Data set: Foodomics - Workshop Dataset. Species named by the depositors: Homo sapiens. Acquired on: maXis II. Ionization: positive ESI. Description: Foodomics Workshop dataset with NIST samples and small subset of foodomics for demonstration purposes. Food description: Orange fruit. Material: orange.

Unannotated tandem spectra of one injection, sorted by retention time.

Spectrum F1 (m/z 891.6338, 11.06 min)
# Strong (over 30%)
148.9978 723.4936 724.4984
# Medium (10 to 30%)
117.0948 175.1316 447.2981 575.5057 597.4916 598.4860
# Weak (up to 10%)
157.1054 563.3808 576.5027 621.4196 622.4293 679.4590 725.4984 737.5068 795.5524

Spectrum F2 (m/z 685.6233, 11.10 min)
# Strong (over 30%)
384.3290 386.3421 387.3484
# Medium (10 to 30%)
105.0695 385.3310 401.3538 403.3665 513.2548 569.3162 667.6143 668.6177
# Weak (up to 10%)
131.0874 355.3008 402.3547 404.3740 457.1864 570.3225 625.3806

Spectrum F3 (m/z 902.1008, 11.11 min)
# Strong (over 30%)
902.1017
# Weak (up to 10%)
87.0466 99.0837 157.1253 171.1034 200.1217 229.1443 475.2746 533.3282 591.3749 649.4246 707.4657 765.5027 824.5461 878.5995 881.5909 899.1222 899.6263

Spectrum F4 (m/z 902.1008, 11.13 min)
# Strong (over 30%)
902.1003
# Weak (up to 10%)
87.0460 157.1239 287.1812 417.2431 475.2885 533.3295 591.3727 592.3750 649.4081 650.4294 707.4600 765.4971 823.5377 824.5646 881.5732 899.1223 899.6297

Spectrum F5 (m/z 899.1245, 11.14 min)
# Strong (over 30%)
87.0451 99.0805 117.0884 200.1268 229.1446 417.2494 475.2885 533.3273 591.3333 591.3710 592.3719 649.4174 707.4534 765.4929 823.5391 824.5524 881.5770 899.1320

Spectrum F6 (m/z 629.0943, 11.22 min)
# Strong (over 30%)
629.0941
# Weak (up to 10%)
389.2549 409.2700

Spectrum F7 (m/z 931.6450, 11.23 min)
# Strong (over 30%)
931.6448
# Weak (up to 10%)
233.1831 337.1647 389.2530 505.3471 563.3763 679.4661 737.5031 795.5408 911.6173 929.1605

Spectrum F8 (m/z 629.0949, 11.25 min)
# Strong (over 30%)
629.0928
# Weak (up to 10%)
99.0810 389.2457 409.2749

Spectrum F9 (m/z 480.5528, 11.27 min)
# Strong (over 30%)
480.5526
# Weak (up to 10%)
464.5230

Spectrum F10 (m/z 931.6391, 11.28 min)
# Strong (over 30%)
931.6349
# Weak (up to 10%)
87.0447 117.0929 157.1251 186.1293 417.2490 475.2955 533.3327 592.3818 649.4094 707.4525 737.5148 765.5110 823.5385 928.1409 929.1448

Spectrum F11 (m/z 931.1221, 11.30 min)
# Strong (over 30%)
931.1217
# Weak (up to 10%)
200.1223 203.1324 206.1438 417.2441 447.3016 475.2828 533.3320 591.3748 649.4205 650.4210 707.4517 745.4719 746.4823 765.5074 823.5411 928.1431 928.6446

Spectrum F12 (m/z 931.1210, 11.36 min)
# Strong (over 30%)
931.1197
# Weak (up to 10%)
87.0447 99.0819 203.1279 287.1798 341.1996 417.2439 475.2932 533.3301 591.3566 649.4200 707.4490 823.5363 881.5701 908.1234 929.1396

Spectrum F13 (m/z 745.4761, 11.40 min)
# Strong (over 30%)
575.5042 745.4765
# Medium (10 to 30%)
148.9985 467.2528 489.2354 576.5049
# Weak (up to 10%)
167.0097 170.9816 183.0409 301.2163 325.2096 443.2604 599.5062 601.5234 621.4869 622.4875 623.5047 743.4589

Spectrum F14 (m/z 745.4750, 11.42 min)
# Strong (over 30%)
575.5028 745.4763
# Medium (10 to 30%)
148.9976 489.2371 576.5089
# Weak (up to 10%)
167.0111 170.9801 301.2151 325.2126 465.2354 467.2582 469.2636 599.4993 600.5074 601.5110 621.4893 622.4910 623.5060

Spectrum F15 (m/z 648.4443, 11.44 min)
# Strong (over 30%)
648.4416
# Weak (up to 10%)
337.1052 438.2909 447.2917 505.3506 525.8428 554.3654

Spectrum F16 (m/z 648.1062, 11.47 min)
# Strong (over 30%)
648.1055
# Weak (up to 10%)
174.0748 313.2050 337.1007 409.2687 438.2859 525.8581

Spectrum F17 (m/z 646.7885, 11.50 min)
# Strong (over 30%)
233.1755 313.1980 337.1056 389.2548 409.2590 438.2533 447.2998 467.3008 496.3281 563.3822 621.4277 632.0917 632.4264

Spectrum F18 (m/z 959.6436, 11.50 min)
# Strong (over 30%)
959.6395
# Weak (up to 10%)
200.1171 591.3649 649.4210 707.4525 737.5200 765.4955 823.5377 957.1688 957.6717

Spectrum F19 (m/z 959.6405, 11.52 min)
# Strong (over 30%)
959.6399
# Weak (up to 10%)
99.0808 117.0915 157.1038 157.1247 200.1266 359.1993 417.2495 475.2875 649.4181 707.4501 708.4754 765.4987 796.5484 957.1281 957.6671

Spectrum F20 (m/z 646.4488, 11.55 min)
# Strong (over 30%)
438.2909 632.0919 643.4761

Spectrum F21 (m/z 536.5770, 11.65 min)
# Strong (over 30%)
536.5790
# Weak (up to 10%)
203.0246 282.2789 284.2977 336.7965 363.7893 381.8020 408.7892 424.8077 426.8019 471.8002 489.8069

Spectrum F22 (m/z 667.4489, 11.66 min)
# Strong (over 30%)
667.4499
# Weak (up to 10%)
651.7663

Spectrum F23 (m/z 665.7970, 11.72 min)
# Strong (over 30%)
389.2428 409.2674 409.7726 438.2908 438.7805 447.2899 505.3368 510.5681 525.8562 621.4240 649.4152 652.1030 662.4753

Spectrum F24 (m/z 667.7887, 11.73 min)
# Strong (over 30%)
667.7873
# Weak (up to 10%)
283.2587 309.2776 438.8032 447.2951 505.3434 651.7673

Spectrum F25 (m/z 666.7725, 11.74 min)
# Strong (over 30%)
666.7697
# Weak (up to 10%)
186.1249 283.2747 309.2773 409.2768 447.2970 467.7965 496.3296 563.3765 649.4108 651.4318 651.7652 652.0950 652.4446 663.4550 663.5217

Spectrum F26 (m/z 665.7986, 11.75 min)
# Strong (over 30%)
99.0851 313.1999 380.2494 389.2535 467.3083 505.3307 510.5578 525.8605 651.4361 651.7708 652.1071 663.4536 663.5216

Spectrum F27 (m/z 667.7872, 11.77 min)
# Strong (over 30%)
667.7876
# Weak (up to 10%)
283.2649 322.2066 409.2598 475.2873 496.3284 505.3318 510.5630 525.8583 621.4163 651.4020 651.4436 651.7690 652.1048 665.3857

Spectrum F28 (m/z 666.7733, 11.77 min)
# Strong (over 30%)
666.7704
# Weak (up to 10%)
186.1295 283.2650 400.2632 409.2662 438.2889 447.2960 452.2903 496.3279 525.3479 621.4160 651.4460 651.7664 652.0942 662.4244 663.4850

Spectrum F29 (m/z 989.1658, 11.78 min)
# Strong (over 30%)
989.1646
# Weak (up to 10%)
475.2838 765.5037 986.6949

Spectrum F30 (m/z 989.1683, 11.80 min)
# Strong (over 30%)
989.1578
# Weak (up to 10%)
987.1879

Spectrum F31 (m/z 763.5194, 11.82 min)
# Strong (over 30%)
101.0722
# Medium (10 to 30%)
184.0739 575.5079
# Weak (up to 10%)
59.0648 102.0743 185.0784 339.1669 341.1661 551.3397 576.5073 577.5125 637.4246 760.5883 761.4343 761.4701

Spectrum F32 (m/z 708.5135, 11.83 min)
# Strong (over 30%)
495.2694 551.3303 552.3346 607.3927 608.3958 663.4559 664.4575
# Medium (10 to 30%)
496.2704 665.4630
# Weak (up to 10%)
439.2033 440.2133 553.3361 609.3990 666.4516 705.4542 706.1306 706.4736

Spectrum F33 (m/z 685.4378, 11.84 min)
# Strong (over 30%)
685.4370

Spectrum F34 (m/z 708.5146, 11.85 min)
# Strong (over 30%)
495.2662 551.3323 552.3323 607.3922 608.3934 663.4563 664.4580
# Medium (10 to 30%)
439.2018 496.2715
# Weak (up to 10%)
495.2002 497.2713 553.3364 609.4012 665.4618 705.4694 705.7954 706.4779 708.5048

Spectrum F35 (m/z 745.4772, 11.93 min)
# Strong (over 30%)
745.4761
# Weak (up to 10%)
95.0886 148.9982 170.9801 301.2121 325.2134 443.2585 465.2370 467.2560 468.2525 489.2377 490.2353 575.5062 599.5002 601.5256 621.4857 623.5001 743.4571

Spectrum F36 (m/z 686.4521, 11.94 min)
# Strong (over 30%)
686.4520
# Weak (up to 10%)
417.2461 481.8132 670.7809 671.4568

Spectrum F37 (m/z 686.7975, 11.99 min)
# Strong (over 30%)
686.7960
# Weak (up to 10%)
87.0455 389.2451 475.2924 559.5214 591.3786 621.4156 670.7828 671.1089 683.4044

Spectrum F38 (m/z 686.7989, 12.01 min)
# Strong (over 30%)
686.7985
# Weak (up to 10%)
467.3103 671.4669 683.4370

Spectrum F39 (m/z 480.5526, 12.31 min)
# Strong (over 30%)
480.5522
# Weak (up to 10%)
254.2813 464.5217

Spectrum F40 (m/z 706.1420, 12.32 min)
# Strong (over 30%)
706.1459
# Weak (up to 10%)
551.3255 576.5093 577.5245

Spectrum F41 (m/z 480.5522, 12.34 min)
# Strong (over 30%)
480.5514
# Weak (up to 10%)
254.2863 258.2841 464.5301

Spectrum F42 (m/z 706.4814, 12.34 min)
# Strong (over 30%)
706.1477 706.4802 706.8158
# Medium (10 to 30%)
705.4671 705.8025
# Weak (up to 10%)
706.3202

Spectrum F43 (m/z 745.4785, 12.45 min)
# Strong (over 30%)
745.4763
# Medium (10 to 30%)
148.9998
# Weak (up to 10%)
170.9801 301.2108 325.2105 443.2534 465.2391 467.2522 468.2578 489.2362 490.2388 575.5060 600.5181 601.5280 622.4872 623.4980 743.4525

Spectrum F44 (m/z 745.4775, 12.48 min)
# Strong (over 30%)
745.4775
# Medium (10 to 30%)
148.9986
# Weak (up to 10%)
170.9812 301.2119 325.2189 443.2514 465.2419 467.2587 489.2363 490.2393 575.5128 576.5120 599.5085 600.5117 601.5242 621.4782 623.4995 743.4670

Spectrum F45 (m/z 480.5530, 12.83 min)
# Strong (over 30%)
480.5510
# Weak (up to 10%)
226.2565 254.2875

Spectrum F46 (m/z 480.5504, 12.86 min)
# Strong (over 30%)
480.5515
# Weak (up to 10%)
254.2834 282.3208

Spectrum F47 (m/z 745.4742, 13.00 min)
# Strong (over 30%)
745.4747
# Medium (10 to 30%)
148.9988
# Weak (up to 10%)
170.9799 301.2128 325.2112 443.2492 465.2314 467.2542 468.2600 469.2745 489.2357 575.4971 601.5197 602.5306 621.4817 623.5045 624.5056 743.4707

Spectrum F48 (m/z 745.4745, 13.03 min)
# Strong (over 30%)
745.4784
# Medium (10 to 30%)
148.9999 467.2563
# Weak (up to 10%)
170.9781 301.2123 325.2116 326.2131 443.2538 465.2333 468.2537 489.2364 490.2393 575.5090 601.5120 602.5250 621.4954 623.5010 743.4568

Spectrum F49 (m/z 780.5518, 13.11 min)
# Strong (over 30%)
146.9831 184.0739 575.5054 597.4858 721.4778 780.5508
# Medium (10 to 30%)
598.4888 722.4816
# Weak (up to 10%)
86.0978 125.0034 164.9932 239.2383 441.2402 465.2407 576.5082 577.5108 599.4895 723.4812

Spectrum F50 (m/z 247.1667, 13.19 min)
# Strong (over 30%)
124.0881
# Medium (10 to 30%)
148.0868 165.1123
# Weak (up to 10%)
83.0614 107.0648 125.0932

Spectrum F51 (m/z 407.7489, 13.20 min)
# Strong (over 30%)
86.0969 125.0021 163.0144 169.0171 184.0725 189.0053 333.1523 334.1723 335.1660 336.1696 352.1803
# Medium (10 to 30%)
102.0934 174.9884 181.0287 185.0112 191.0000 203.0210 205.0187

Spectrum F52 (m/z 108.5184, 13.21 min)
# Strong (over 30%)
57.9381 72.9388 87.0055 97.0117 99.9503 101.9513 102.9595 106.0159
# Medium (10 to 30%)
74.9402 92.9508
